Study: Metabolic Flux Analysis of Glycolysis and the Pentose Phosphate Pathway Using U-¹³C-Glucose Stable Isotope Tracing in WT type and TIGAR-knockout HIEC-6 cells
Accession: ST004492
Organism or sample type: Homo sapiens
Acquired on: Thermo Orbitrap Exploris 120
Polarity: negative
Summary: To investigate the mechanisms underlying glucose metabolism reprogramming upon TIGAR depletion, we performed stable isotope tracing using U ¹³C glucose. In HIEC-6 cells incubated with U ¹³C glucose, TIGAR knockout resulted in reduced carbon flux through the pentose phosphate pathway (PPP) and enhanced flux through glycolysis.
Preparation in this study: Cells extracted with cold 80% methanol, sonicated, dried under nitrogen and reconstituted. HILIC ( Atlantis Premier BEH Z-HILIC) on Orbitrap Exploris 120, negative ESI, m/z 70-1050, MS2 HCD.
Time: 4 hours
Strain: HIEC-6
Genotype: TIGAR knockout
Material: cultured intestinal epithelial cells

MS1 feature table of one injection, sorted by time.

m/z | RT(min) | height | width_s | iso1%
315.0160 | 3.28 | 2.0e5 | 4 | -
201.0710 | 3.28 | 1.8e5 | 4 | -
192.9114 | 3.28 | 1.8e5 | 23 | -
249.9813 | 3.28 | 7.1e5 | 2 | 10
356.0285 | 3.28 | 5.1e5 | 4 | -
195.9058 | 3.28 | 5.0e5 | 9 | -
100.9336 | 3.28 | 4.7e5 | 3 | -
218.0225 | 3.28 | 2.8e5 | 5 | -
146.9660 | 3.28 | 2.7e5 | 16 | -
418.0574 | 3.28 | 2.2e5 | 2 | -
476.0164 | 3.28 | 2.1e5 | 3 | 19
72.0091 | 3.28 | 2.0e5 | 2 | -
236.0020 | 3.28 | 1.7e5 | 2 | -
316.8900 | 3.28 | 1.7e5 | 3 | 24
655.0517 | 3.28 | 1.7e5 | 3 | -
217.9915 | 3.28 | 1.7e6 | 3 | 8
399.0963 | 3.28 | 1.4e6 | 2 | 22
599.1319 | 3.28 | 1.4e6 | 2 | 29
417.0602 | 3.28 | 1.1e6 | 3 | 13
202.0485 | 3.28 | 1.0e6 | 4 | 12
92.0345 | 3.28 | 9.0e5 | 3 | -
405.1043 | 3.28 | 8.9e5 | 3 | 20
119.0503 | 3.28 | 8.7e5 | 2 | 8
478.0792 | 3.28 | 6.7e5 | 3 | 23
93.0346 | 3.28 | 5.8e5 | 2 | 7
621.1138 | 3.28 | 5.5e5 | 2 | 30
421.0783 | 3.28 | 5.0e5 | 3 | 18
453.0369 | 3.28 | 2.8e5 | 3 | -
643.0962 | 3.28 | 2.2e5 | 3 | 39
332.9820 | 3.28 | 2.2e5 | 4 | -
586.1781 | 3.28 | 2.1e5 | 2 | 41
802.1894 | 3.28 | 2.0e5 | 2 | 59
218.9916 | 3.28 | 2.0e5 | 2 | -
309.9409 | 3.28 | 1.8e5 | 4 | -
262.0697 | 3.29 | 1.1e6 | 4 | 11
238.0252 | 3.29 | 1.0e6 | 3 | 11
357.0263 | 3.29 | 8.7e5 | 4 | 13
296.0074 | 3.29 | 7.3e5 | 4 | 20
89.0244 | 3.29 | 4.2e5 | 9 | -
238.9128 | 3.29 | 3.4e5 | 11 | -
620.1160 | 3.29 | 3.2e5 | 3 | -
598.1342 | 3.29 | 3.1e5 | 2 | -
136.0768 | 3.29 | 2.3e5 | 2 | -
657.0907 | 3.29 | 1.9e5 | 2 | 57
117.9289 | 3.29 | 5.5e5 | 2 | -
203.0866 | 3.29 | 3.9e5 | 4 | -
114.9493 | 3.29 | 3.1e5 | 4 | -
115.9207 | 3.29 | 1.9e5 | 3 | -
146.0459 | 3.30 | 4.9e5 | 3 | 9
114.9341 | 3.30 | 3.5e5 | 13 | -
500.0608 | 3.30 | 3.0e5 | 4 | 26
368.1657 | 3.30 | 2.1e5 | 3 | -
74.0247 | 3.30 | 1.9e5 | 3 | -
379.0082 | 3.30 | 4.5e5 | 5 | -
102.0197 | 3.30 | 3.0e5 | 3 | -
291.0656 | 3.30 | 2.6e5 | 3 | -
358.0239 | 3.30 | 1.7e5 | 4 | -
213.0883 | 3.31 | 2.9e5 | 3 | -
313.0136 | 3.31 | 4.5e5 | 3 | 12
121.0295 | 3.31 | 1.8e5 | 6 | -
377.1567 | 3.32 | 1.0e6 | 2 | 6
181.0718 | 3.32 | 9.7e5 | 2 | -
225.0656 | 3.32 | 7.7e5 | 3 | -
382.1805 | 3.32 | 6.0e5 | 2 | -
287.0172 | 3.32 | 4.6e5 | 3 | 12
159.9392 | 3.32 | 3.7e5 | 5 | -
186.0885 | 3.32 | 3.4e5 | 3 | -
382.1734 | 3.32 | 2.4e5 | 2 | -
376.1603 | 3.32 | 2.4e5 | 2 | -
217.0484 | 3.32 | 4.2e5 | 3 | 9
284.0517 | 3.32 | 3.4e5 | 6 | -
168.9894 | 3.32 | 3.0e5 | 6 | -
116.9725 | 3.32 | 2.1e5 | 1 | -
114.9493 | 3.33 | 3.0e5 | 2 | -
201.0255 | 3.34 | 8.4e5 | 6 | -
160.9355 | 3.35 | 4.9e5 | 3 | -
85.0043 | 3.35 | 3.4e5 | 16 | -
317.9768 | 3.35 | 1.9e5 | 5 | 16
191.9838 | 3.35 | 6.5e5 | 4 | 9
170.8332 | 3.35 | 5.2e5 | 4 | -
136.8917 | 3.35 | 4.7e5 | 3 | -
221.0529 | 3.36 | 1.4e6 | 1 | -
92.0345 | 3.36 | 9.2e5 | 2 | -
160.9361 | 3.37 | 4.0e5 | 1 | -
185.0762 | 3.37 | 3.3e5 | 1 | -
114.9493 | 3.37 | 2.5e5 | 1 | -
235.9788 | 3.37 | 2.2e5 | 34 | -
285.0015 | 3.38 | 1.2e6 | 3 | 10
373.1254 | 3.38 | 6.0e5 | 1 | -
80.9168 | 3.38 | 1.8e5 | 6 | -
177.9594 | 3.38 | 1.8e5 | 2 | -
78.9189 | 3.38 | 1.8e5 | 6 | -
248.9803 | 3.38 | 1.7e5 | 3 | -
92.0345 | 3.38 | 1.6e6 | 1 | -
379.1456 | 3.38 | 1.3e6 | 1 | -
105.0378 | 3.38 | 3.4e5 | 2 | -
278.9814 | 3.38 | 3.1e5 | 2 | -
179.0561 | 3.38 | 1.7e5 | 3 | -
74.0239 | 3.39 | 8.3e5 | 2 | -
211.9292 | 3.39 | 4.1e5 | 5 | -
308.9375 | 3.39 | 3.4e5 | 1 | -
187.8847 | 3.39 | 3.4e5 | 1 | -
89.0429 | 3.39 | 3.3e5 | 2 | -
189.8818 | 3.39 | 2.9e5 | 1 | -
210.9314 | 3.39 | 1.8e5 | 4 | -
310.9347 | 3.39 | 1.8e5 | 1 | -
174.8290 | 3.39 | 6.0e5 | 1 | -
118.0412 | 3.39 | 5.9e5 | 2 | -
123.0484 | 3.39 | 3.7e5 | 2 | -
174.8271 | 3.39 | 2.6e5 | 1 | -
170.8294 | 3.40 | 1.5e6 | 1 | -
153.8686 | 3.40 | 7.7e5 | 1 | -
155.8656 | 3.40 | 5.3e5 | 1 | -
138.8901 | 3.40 | 5.0e5 | 1 | -
216.8537 | 3.40 | 4.9e5 | 1 | -
268.8010 | 3.40 | 2.4e5 | 1 | -
210.8422 | 3.40 | 2.2e5 | 1 | -
342.9339 | 3.40 | 2.0e5 | 1 | -
118.8998 | 3.40 | 1.7e5 | 1 | -
379.1455 | 3.40 | 1.8e6 | 1 | -
94.9251 | 3.40 | 1.6e6 | 1 | -
289.0499 | 3.40 | 1.5e6 | 1 | -
128.8922 | 3.40 | 1.3e6 | 2 | -
373.1254 | 3.40 | 1.1e6 | 1 | -
185.0762 | 3.40 | 6.8e5 | 3 | -
302.0518 | 3.40 | 6.5e5 | 1 | -
378.1492 | 3.40 | 5.8e5 | 2 | -
203.0823 | 3.40 | 4.7e5 | 1 | -
258.1095 | 3.40 | 4.4e5 | 1 | -
240.0513 | 3.40 | 4.3e5 | 1 | -
327.0238 | 3.40 | 4.2e5 | 1 | -
319.0066 | 3.40 | 3.7e5 | 1 | -
288.0535 | 3.40 | 3.5e5 | 1 | -
283.0299 | 3.40 | 3.3e5 | 1 | -
271.0395 | 3.40 | 3.3e5 | 1 | -
174.8609 | 3.40 | 3.1e5 | 1 | -
202.0743 | 3.40 | 2.4e5 | 1 | -
367.1052 | 3.40 | 1.9e5 | 2 | -
220.0496 | 3.41 | 1.6e6 | 2 | -
222.0466 | 3.41 | 8.0e5 | 1 | -
195.0436 | 3.41 | 6.5e5 | 7 | -
140.9759 | 3.41 | 4.6e5 | 9 | -
372.1288 | 3.41 | 2.8e5 | 2 | -
696.6639 | 3.41 | 1.9e5 | 4 | -
183.0662 | 3.41 | 2.1e5 | 1 | -
225.0543 | 3.41 | 1.7e5 | 2 | -
838.0054 | 3.42 | 3.5e5 | 2 | -
197.9732 | 3.43 | 1.8e5 | 9 | -
694.6669 | 3.44 | 2.6e5 | 7 | -
136.8631 | 3.44 | 1.9e5 | 2 | -
160.8420 | 3.44 | 1.8e6 | 2 | -
162.8394 | 3.45 | 1.8e6 | 2 | -
116.9285 | 3.45 | 9.0e5 | 1 | -
132.8678 | 3.45 | 5.3e5 | 2 | -
118.9183 | 3.45 | 2.5e5 | 2 | -
84.0454 | 3.45 | 2.2e5 | 2 | -
227.9606 | 3.45 | 1.9e5 | 5 | -
838.5054 | 3.45 | 2.3e5 | 2 | -
72.9431 | 3.45 | 2.0e5 | 9 | -
97.9313 | 3.46 | 2.4e5 | 6 | -
837.3397 | 3.46 | 2.6e5 | 2 | -
165.8416 | 3.46 | 2.6e5 | 2 | -
695.3328 | 3.46 | 2.1e5 | 5 | -
946.0085 | 3.46 | 1.7e5 | 3 | -
132.8679 | 3.46 | 8.3e5 | 5 | -
195.9761 | 3.46 | 3.3e5 | 9 | -
117.0194 | 3.46 | 2.6e5 | 5 | -
158.9391 | 3.47 | 1.3e6 | 1 | -
116.9286 | 3.47 | 1.2e6 | 1 | -
835.3426 | 3.47 | 2.7e5 | 1 | -
836.6749 | 3.47 | 2.6e5 | 2 | -
836.5074 | 3.47 | 1.9e5 | 3 | -
94.9251 | 3.47 | 1.1e6 | 2 | -
100.9259 | 3.47 | 4.8e5 | 7 | -
134.8662 | 3.47 | 3.1e5 | 4 | -
839.0037 | 3.47 | 2.2e5 | 3 | -
218.1034 | 3.47 | 1.9e5 | 5 | -
162.8394 | 3.48 | 1.2e6 | 2 | -
142.9729 | 3.48 | 3.9e5 | 9 | -
165.8327 | 3.48 | 3.2e5 | 2 | -
163.8355 | 3.48 | 3.1e5 | 3 | -
132.9002 | 3.48 | 1.4e6 | 2 | -
78.9590 | 3.48 | 8.9e5 | 7 | -
163.8361 | 3.48 | 2.4e5 | 2 | -
694.0011 | 3.48 | 2.2e5 | 6 | -
116.9285 | 3.49 | 1.5e6 | 1 | -
87.9726 | 3.49 | 2.4e5 | 9 | -
82.9541 | 3.49 | 5.2e5 | 7 | -
836.0089 | 3.49 | 2.8e5 | 5 | -
202.0821 | 3.49 | 2.0e5 | 2 | -
837.5063 | 3.49 | 1.9e5 | 3 | -
220.0930 | 3.50 | 1.7e6 | 2 | 8
96.9696 | 3.50 | 9.6e5 | 7 | -
198.9543 | 3.50 | 6.0e5 | 5 | -
838.6710 | 3.50 | 2.4e5 | 4 | -
217.0829 | 3.50 | 2.3e5 | 2 | -
499.6560 | 3.50 | 1.8e5 | 2 | -
84.9512 | 3.50 | 1.8e5 | 6 | -
162.8391 | 3.51 | 9.4e5 | 4 | -
136.8988 | 3.51 | 2.6e5 | 4 | -
319.0065 | 3.51 | 3.4e5 | 5 | -
136.8632 | 3.51 | 2.9e5 | 3 | -
94.9251 | 3.51 | 1.7e6 | 2 | -
128.8922 | 3.52 | 1.6e6 | 5 | 12
144.8697 | 3.52 | 4.5e5 | 7 | -
136.8985 | 3.52 | 3.4e5 | 2 | -
271.0394 | 3.52 | 3.2e5 | 6 | -
182.8566 | 3.52 | 3.0e5 | 5 | -
137.8918 | 3.52 | 1.5e6 | 1 | -
180.8595 | 3.52 | 6.4e5 | 5 | -
132.8863 | 3.52 | 5.2e5 | 6 | -
74.0247 | 3.52 | 4.7e5 | 3 | -
174.8609 | 3.52 | 4.5e5 | 7 | -
288.0536 | 3.52 | 3.2e5 | 6 | -
148.0526 | 3.52 | 2.9e5 | 3 | -
232.9247 | 3.52 | 2.3e5 | 2 | -
179.8570 | 3.52 | 2.3e5 | 5 | -
80.9652 | 3.52 | 2.0e5 | 3 | -
197.9580 | 3.52 | 1.9e5 | 5 | -
325.0266 | 3.53 | 9.3e5 | 5 | -
146.0459 | 3.53 | 8.5e5 | 2 | -
373.1254 | 3.53 | 5.4e5 | 4 | -
276.9316 | 3.53 | 4.4e5 | 5 | -
114.9207 | 3.53 | 2.7e5 | 10 | -
238.9128 | 3.53 | 2.6e5 | 5 | -
258.9210 | 3.53 | 1.9e5 | 3 | -
217.0298 | 3.53 | 1.5e6 | 4 | -
116.0354 | 3.53 | 4.9e5 | 3 | -
283.0299 | 3.53 | 3.4e5 | 6 | -
130.8892 | 3.54 | 1.6e6 | 7 | 14
289.0500 | 3.54 | 1.2e6 | 6 | -
379.1455 | 3.54 | 8.4e5 | 5 | -
302.0518 | 3.54 | 7.9e5 | 5 | -
114.9493 | 3.54 | 4.8e5 | 5 | -
324.0303 | 3.54 | 3.2e5 | 3 | -
166.9837 | 3.54 | 2.2e5 | 4 | -
156.9446 | 3.54 | 2.1e5 | 4 | -
177.8599 | 3.54 | 5.7e5 | 6 | -
178.8588 | 3.54 | 4.7e5 | 7 | -
117.9287 | 3.54 | 3.7e5 | 6 | -
159.9393 | 3.54 | 3.4e5 | 5 | -
179.8601 | 3.54 | 3.3e5 | 5 | -
155.9111 | 3.54 | 3.2e5 | 5 | -
327.0237 | 3.54 | 3.0e5 | 5 | -
176.8592 | 3.54 | 3.0e5 | 3 | -
178.8564 | 3.54 | 1.7e5 | 3 | -
144.9700 | 3.54 | 1.7e5 | 8 | -
201.0710 | 3.55 | 8.9e5 | 7 | -
180.8596 | 3.55 | 8.1e5 | 2 | -
182.8616 | 3.55 | 3.3e5 | 5 | -
174.8283 | 3.55 | 2.8e5 | 4 | -
120.0316 | 3.55 | 2.6e5 | 36 | -
114.9341 | 3.55 | 2.5e5 | 4 | -
172.8267 | 3.55 | 2.4e5 | 4 | -
367.0272 | 3.55 | 2.2e5 | 3 | -
348.9325 | 3.55 | 2.1e5 | 5 | -
180.8558 | 3.55 | 2.1e5 | 6 | -
607.1545 | 3.55 | 2.0e5 | 5 | -
214.8594 | 3.55 | 1.9e5 | 3 | -
114.9195 | 3.55 | 1.8e5 | 10 | -
130.0874 | 3.55 | 1.0e6 | 7 | -
146.8668 | 3.55 | 6.1e5 | 7 | -
195.9059 | 3.55 | 5.3e5 | 2 | -
285.0015 | 3.56 | 7.0e5 | 3 | -
270.7980 | 3.56 | 4.4e5 | 2 | -
152.8836 | 3.56 | 3.8e5 | 2 | -
98.0247 | 3.56 | 2.7e5 | 7 | -
148.8638 | 3.56 | 2.5e5 | 4 | -
129.8706 | 3.56 | 2.1e5 | 8 | -
272.7950 | 3.56 | 1.9e5 | 2 | -
166.9838 | 3.56 | 1.8e5 | 2 | -
92.0345 | 3.56 | 1.7e6 | 9 | -
165.8329 | 3.56 | 5.9e5 | 3 | -
268.8010 | 3.56 | 5.3e5 | 2 | -
96.9221 | 3.56 | 4.9e5 | 5 | -
210.8423 | 3.56 | 4.3e5 | 2 | -
164.0718 | 3.56 | 3.4e5 | 8 | -
156.9123 | 3.56 | 2.9e5 | 10 | -
320.0623 | 3.56 | 2.5e5 | 5 | -
278.9813 | 3.56 | 2.2e5 | 3 | -
128.8715 | 3.56 | 1.7e5 | 7 | -
240.0514 | 3.56 | 5.7e5 | 3 | -
217.8539 | 3.56 | 5.0e5 | 2 | -
160.9356 | 3.56 | 4.1e5 | 4 | -
284.7749 | 3.56 | 3.7e5 | 2 | -
150.8867 | 3.56 | 3.4e5 | 3 | -
208.8453 | 3.56 | 3.2e5 | 2 | -
266.8039 | 3.56 | 3.0e5 | 2 | -
219.8454 | 3.56 | 2.5e5 | 4 | -
114.0561 | 3.56 | 1.9e5 | 5 | -
212.8394 | 3.56 | 1.8e5 | 2 | -
176.8261 | 3.56 | 1.8e5 | 2 | -
112.9225 | 3.57 | 4.5e5 | 11 | -
232.8018 | 3.57 | 3.5e5 | 2 | -
210.9314 | 3.57 | 3.3e5 | 7 | -
257.8192 | 3.57 | 3.1e5 | 3 | -
233.7998 | 3.57 | 3.0e5 | 3 | -
280.7848 | 3.57 | 2.2e5 | 2 | -
202.8033 | 3.57 | 2.0e5 | 1 | -
167.9393 | 3.57 | 1.9e5 | 8 | -
342.9339 | 3.57 | 1.7e5 | 2 | -
155.8656 | 3.57 | 1.3e6 | 3 | -
170.8333 | 3.57 | 1.2e6 | 4 | -
138.8901 | 3.57 | 9.5e5 | 4 | -
236.7994 | 3.57 | 6.0e5 | 1 | -
294.7085 | 3.57 | 5.2e5 | 2 | -
292.7123 | 3.57 | 5.0e5 | 2 | -
234.8023 | 3.57 | 4.8e5 | 2 | -
234.7987 | 3.57 | 4.0e5 | 1 | -
230.8010 | 3.57 | 3.6e5 | 1 | -
296.7054 | 3.57 | 3.5e5 | 2 | -
283.2643 | 3.57 | 3.5e5 | 12 | -
293.7103 | 3.57 | 3.1e5 | 2 | -
231.8028 | 3.57 | 2.9e5 | 1 | -
200.8061 | 3.57 | 2.9e5 | 3 | -
236.8044 | 3.57 | 2.5e5 | 2 | -
238.7965 | 3.57 | 2.5e5 | 1 | -
228.8037 | 3.57 | 2.4e5 | 2 | -
88.0404 | 3.57 | 2.3e5 | 9 | -
118.8997 | 3.57 | 2.2e5 | 5 | -
295.7071 | 3.57 | 2.0e5 | 2 | -
346.9316 | 3.57 | 1.8e5 | 6 | -
233.8031 | 3.57 | 1.8e5 | 2 | -
197.8079 | 3.58 | 1.7e6 | 4 | 11
172.8301 | 3.58 | 7.6e5 | 3 | -
234.8199 | 3.58 | 4.5e5 | 2 | -
201.8020 | 3.58 | 2.6e5 | 4 | -
157.9083 | 3.58 | 2.6e5 | 5 | -
174.8291 | 3.58 | 2.6e5 | 3 | -
157.8627 | 3.58 | 2.5e5 | 2 | -
213.9262 | 3.58 | 2.4e5 | 7 | -
172.8322 | 3.58 | 2.3e5 | 4 | -
156.8658 | 3.58 | 2.0e5 | 2 | -
236.8171 | 3.58 | 1.9e5 | 1 | -
290.7156 | 3.58 | 1.8e5 | 2 | -
195.8108 | 3.58 | 1.2e6 | 8 | -
154.8688 | 3.58 | 2.2e5 | 3 | -
212.9268 | 3.58 | 1.7e5 | 3 | -
197.8080 | 3.59 | 1.6e6 | 1 | -
89.0244 | 3.59 | 7.9e5 | 8 | -
211.9292 | 3.59 | 6.9e5 | 6 | -
108.9020 | 3.59 | 6.4e5 | 2 | -
189.8614 | 3.59 | 3.4e5 | 3 | -
134.0473 | 3.59 | 2.1e5 | 27 | -
182.9301 | 3.60 | 1.9e5 | 2 | -
143.8685 | 3.60 | 1.8e5 | 1 | -
168.8361 | 3.60 | 5.5e5 | 3 | -
144.8664 | 3.60 | 3.7e5 | 1 | -
187.8847 | 3.60 | 2.9e5 | 2 | -
189.8818 | 3.60 | 1.8e5 | 2 | -
378.1492 | 3.61 | 1.8e6 | 1 | -
158.9391 | 3.61 | 1.4e6 | 2 | -
372.1289 | 3.61 | 9.8e5 | 1 | -
378.1421 | 3.61 | 6.5e5 | 1 | -
367.1053 | 3.61 | 6.1e5 | 1 | -
220.0495 | 3.61 | 6.0e5 | 1 | -
110.8990 | 3.61 | 5.9e5 | 2 | -
98.9490 | 3.61 | 3.9e5 | 2 | -
116.9725 | 3.61 | 3.6e5 | 2 | -
114.9493 | 3.61 | 2.4e5 | 2 | -
222.0466 | 3.61 | 2.2e5 | 1 | -
216.0361 | 3.61 | 2.2e5 | 1 | -
372.1221 | 3.61 | 1.8e5 | 1 | -
89.0244 | 3.61 | 1.8e6 | 1 | 4
105.0378 | 3.61 | 9.9e5 | 1 | -
317.1178 | 3.61 | 8.3e5 | 1 | -
179.0561 | 3.61 | 6.1e5 | 5 | -
395.1053 | 3.61 | 5.1e5 | 1 | -
112.9856 | 3.61 | 3.9e5 | 3 | -
85.0043 | 3.61 | 3.5e5 | 15 | -
75.0087 | 3.61 | 3.2e5 | 1 | -
389.0852 | 3.61 | 3.2e5 | 1 | -
101.0244 | 3.61 | 2.7e5 | 1 | -
311.0977 | 3.61 | 2.5e5 | 1 | -
313.1044 | 3.61 | 2.5e5 | 1 | -
316.1214 | 3.61 | 2.1e5 | 1 | -
83.0251 | 3.61 | 1.8e5 | 2 | -
132.9464 | 3.62 | 1.1e6 | 4 | -
119.0350 | 3.62 | 2.8e5 | 6 | -
183.0606 | 3.62 | 1.8e5 | 3 | -
113.0244 | 3.63 | 6.7e5 | 2 | -
269.0794 | 3.63 | 2.5e5 | 5 | -
191.9838 | 3.64 | 5.0e5 | 6 | -
105.0378 | 3.64 | 1.6e6 | 2 | -
100.0306 | 3.64 | 3.4e5 | 3 | -
149.0551 | 3.65 | 5.6e5 | 3 | -
85.0295 | 3.65 | 4.9e5 | 4 | 11
89.0244 | 3.65 | 1.7e6 | 3 | -
71.0139 | 3.65 | 8.4e5 | 5 | 5
101.0244 | 3.65 | 4.4e5 | 4 | -
90.0188 | 3.65 | 4.3e5 | 5 | -
136.0518 | 3.65 | 3.5e5 | 4 | -
103.0222 | 3.65 | 2.5e5 | 4 | -
105.0378 | 3.65 | 1.6e6 | 1 | -
123.0484 | 3.65 | 1.1e6 | 2 | -
167.0657 | 3.65 | 8.6e5 | 4 | -
113.0244 | 3.65 | 7.7e5 | 2 | 7
158.9975 | 3.65 | 3.5e5 | 5 | -
161.0455 | 3.65 | 2.3e5 | 6 | -
76.0396 | 3.66 | 3.8e5 | 5 | -
